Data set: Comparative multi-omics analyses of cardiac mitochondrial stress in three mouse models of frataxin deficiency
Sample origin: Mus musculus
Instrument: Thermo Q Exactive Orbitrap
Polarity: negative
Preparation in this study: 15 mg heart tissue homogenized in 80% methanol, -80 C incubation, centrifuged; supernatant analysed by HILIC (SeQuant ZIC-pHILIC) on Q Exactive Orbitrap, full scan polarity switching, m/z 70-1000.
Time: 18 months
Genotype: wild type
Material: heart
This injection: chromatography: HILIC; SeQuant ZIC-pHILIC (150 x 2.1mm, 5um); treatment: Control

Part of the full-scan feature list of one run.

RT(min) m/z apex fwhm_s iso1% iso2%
9.25 155.046 1.4e5 22 - -
9.25 417.571 6.2e4 18 - -
9.25 283.035 6.1e4 9 - -
9.25 348.104 3.1e4 9 - -
9.27 167.035 1.1e5 16 - -
9.27 145.062 7.4e4 13 - -
9.27 255.096 5.3e4 9 - -
9.27 442.078 4.7e4 9 - -
9.29 199.038 1.2e5 10 - -
9.29 158.046 7.1e4 27 - -
9.31 201.124 3.0e4 7 - -
9.34 149.987 9.0e4 60 - -
9.34 200.990 8.2e4 11 - -
9.34 108.997 4.7e4 12 - -
9.34 195.010 3.9e4 11 - -
9.34 315.081 3.7e4 9 - -
9.36 114.031 1.9e5 13 - -
9.36 321.043 1.6e5 14 - -
9.36 193.013 1.3e5 11 - -
9.36 220.032 9.4e4 14 - -
9.36 337.063 7.5e4 9 - -
9.36 158.034 6.9e4 12 - -
9.36 97.004 5.5e4 14 - -
9.36 381.051 5.2e4 12 - -
9.36 140.010 4.7e4 13 - -
9.36 296.998 4.4e4 12 - -
9.36 299.048 3.7e4 13 - -
9.36 376.118 3.4e4 11 - -
9.36 216.992 3.1e4 15 - -
9.36 216.099 3.1e4 12 - -
9.36 343.025 3.0e4 13 - -
9.38 214.995 1.1e5 13 - -
9.38 173.957 6.7e4 25 - -
9.38 368.125 4.5e4 12 - -
9.38 242.014 4.4e4 12 - -
9.38 89.047 3.7e4 17 - -
9.38 89.002 3.7e4 36 - -
9.38 419.065 3.2e4 11 - -
9.38 463.055 3.1e4 13 - -
9.38 261.022 3.0e4 11 - -
9.40 403.046 4.4e4 14 - -
9.40 177.032 2.8e4 51 - -
9.40 290.099 2.8e4 8 - -
9.42 171.066 2.1e5 12 - -
9.42 241.093 6.3e4 16 - -
9.42 168.034 5.8e4 9 - -
9.42 173.057 4.5e4 12 - -
9.42 420.145 3.7e4 23 - -
9.42 450.127 2.6e4 13 - -
9.42 127.076 2.5e4 20 - -
9.45 244.067 2.1e5 13 - -
9.45 205.083 8.2e4 9 - -
9.45 225.055 3.0e4 11 - -
9.47 383.114 1.6e5 11 15 -
9.49 223.020 2.1e5 44 9 -
9.49 116.972 1.6e5 44 - -
9.49 175.072 1.1e5 9 - -
9.49 305.023 9.5e4 41 - -
9.51 118.969 6.4e4 43 - -
9.51 117.929 4.8e4 17 - -
9.51 338.109 3.2e4 8 - -
9.54 232.979 1.5e5 27 - -
9.54 195.906 1.0e5 16 - -
9.54 352.105 8.6e4 43 - -
9.54 313.931 7.8e4 20 - -
9.54 232.925 6.9e4 21 - -
9.54 154.947 5.2e4 26 - -
9.54 263.031 5.1e4 9 - -
9.54 387.026 3.9e4 38 - -
9.54 204.970 3.5e4 38 - -
9.54 266.006 3.1e4 8 - -
9.54 209.067 2.8e4 14 - -
9.56 116.929 3.6e5 20 - -
9.56 164.039 1.4e5 10 - -
9.56 272.883 9.5e4 13 - -
9.56 246.981 5.6e4 40 - -
9.56 455.097 5.3e4 13 - -
9.56 192.911 3.7e4 13 - -
9.56 246.042 3.1e4 8 - -
9.56 196.903 2.8e4 14 - -
9.58 286.912 8.4e4 18 - -
9.58 196.028 5.3e4 13 - -
9.58 174.955 4.7e4 24 - -
9.58 288.909 4.3e4 18 - -
9.60 210.932 2.0e5 25 - -
9.60 209.934 6.1e4 17 - -
9.60 152.996 6.0e4 12 - -
9.60 136.892 3.7e4 22 - -
9.60 236.953 3.0e4 24 - -
9.60 364.985 2.9e4 6 - -
9.62 235.954 3.2e5 21 - -
9.62 146.082 3.4e4 13 - -
9.62 87.130 3.0e4 9 - -
9.62 383.047 2.6e4 8 - -
9.64 806.132 2.2e5 10 35 -
9.64 275.054 8.7e4 15 - -
9.64 204.088 6.5e4 10 - -
9.64 390.981 4.6e4 9 - -
9.64 376.071 2.8e4 5 - -
9.66 294.069 9.8e4 10 - -
9.66 372.971 7.4e4 9 - -
9.66 234.047 4.6e4 7 - -
9.66 302.073 4.1e4 15 - -
9.66 406.902 4.1e4 18 - -
9.66 959.183 3.9e4 5 - -
9.66 354.077 3.8e4 6 - -
9.66 232.094 3.5e4 12 - -
9.66 806.632 3.3e4 5 - -
9.66 119.030 3.1e4 52 - -
9.66 277.051 2.8e4 14 - -
9.68 391.571 2.5e5 12 33 -
9.68 137.987 1.4e5 43 - -
9.68 937.200 8.5e4 9 38 -
9.68 87.131 5.3e4 9 - -
9.71 134.895 1.2e5 23 - -
9.71 152.044 1.0e5 17 - -
9.71 270.065 7.2e4 9 - -
9.71 365.116 6.8e4 9 - -
9.71 341.072 4.2e4 7 - -
9.71 259.130 2.9e4 12 - -
9.71 245.114 2.8e4 6 - -
9.71 312.130 2.8e4 15 - -
9.71 124.971 2.5e4 30 - -
9.73 274.177 3.0e5 11 14 -
9.73 188.021 2.1e5 13 - -
9.73 163.061 5.7e4 15 - -
9.73 454.240 5.5e4 7 - -
9.73 240.055 4.7e4 10 - -
9.73 305.096 3.6e4 6 - -
9.73 215.056 3.4e4 17 - -
9.73 125.900 2.9e4 27 - -
9.75 140.986 2.4e5 19 - -
9.75 436.165 1.6e5 7 - -
9.75 211.084 1.2e5 10 - -
9.75 341.150 1.2e5 29 - -
9.75 293.997 6.7e4 13 - -
9.75 190.018 5.6e4 12 - -
9.75 392.167 5.2e4 7 - -
9.75 379.069 3.6e4 6 - -
9.75 119.039 3.5e4 71 - -
9.75 589.216 2.8e4 5 - -
9.75 177.048 2.6e4 57 - -
9.77 294.993 2.3e5 13 - -
9.77 419.178 1.6e5 7 - -
9.77 203.104 1.3e5 9 - -
9.77 215.039 1.2e5 11 - -
9.77 299.087 8.5e4 24 - -
9.77 540.216 5.2e4 11 - -
9.77 304.027 4.5e4 11 - -
9.77 240.112 3.0e4 7 - -
9.79 130.056 1.2e5 5 - -
9.79 254.034 9.8e4 23 - -
9.79 245.043 8.5e4 8 - -
9.79 676.322 7.1e4 11 - -
9.79 414.170 6.4e4 22 - -
9.79 202.083 4.6e4 10 - -
9.79 671.286 2.8e4 8 - -
9.79 268.105 2.8e4 5 - -
9.79 220.082 2.6e4 33 - -
9.81 149.045 2.7e5 21 - -
9.81 310.115 1.6e5 8 - -
9.81 162.041 1.0e5 30 - -
9.81 293.069 9.1e4 8 - -
9.81 154.051 5.3e4 100 - -
9.81 109.029 3.0e4 103 - -
9.81 87.045 2.6e4 93 - -
9.81 938.458 2.5e4 8 - -
9.83 187.097 2.5e5 11 9 -
9.83 122.025 1.8e5 136 - -
9.83 292.072 1.4e5 11 - -
9.83 141.980 1.1e5 12 - -
9.83 281.092 9.8e4 10 - -
9.83 221.067 5.3e4 107 - -
9.83 780.373 4.8e4 11 - -
9.83 150.019 4.4e4 106 - -
9.83 285.083 4.3e4 10 - -
9.83 201.077 4.0e4 35 - -
9.83 391.021 3.4e4 89 - -
9.83 102.028 3.1e4 102 - -
9.83 113.061 2.7e4 105 - -
9.85 302.101 6.3e4 8 - -
9.85 273.120 6.1e4 10 - -
9.85 272.074 6.0e4 25 - -
9.85 518.234 5.8e4 12 - -
9.85 159.030 5.1e4 36 - -
9.85 304.079 4.9e4 10 - -
9.85 911.442 4.6e4 11 69 -
9.85 311.110 4.1e4 12 - -
9.85 157.062 2.7e4 18 - -
9.87 189.088 3.0e5 10 9 -
9.87 103.004 1.9e5 31 - -
9.87 649.304 1.5e5 12 28 -
9.87 118.918 6.7e4 46 - -
9.87 227.093 4.6e4 14 - -
9.89 130.101 2.7e5 11 - -
9.89 130.072 8.9e4 12 - -
9.89 138.031 4.2e4 86 - -
9.89 157.014 3.7e4 17 - -
9.89 89.007 2.9e4 88 - -
9.89 229.987 2.7e4 12 - -
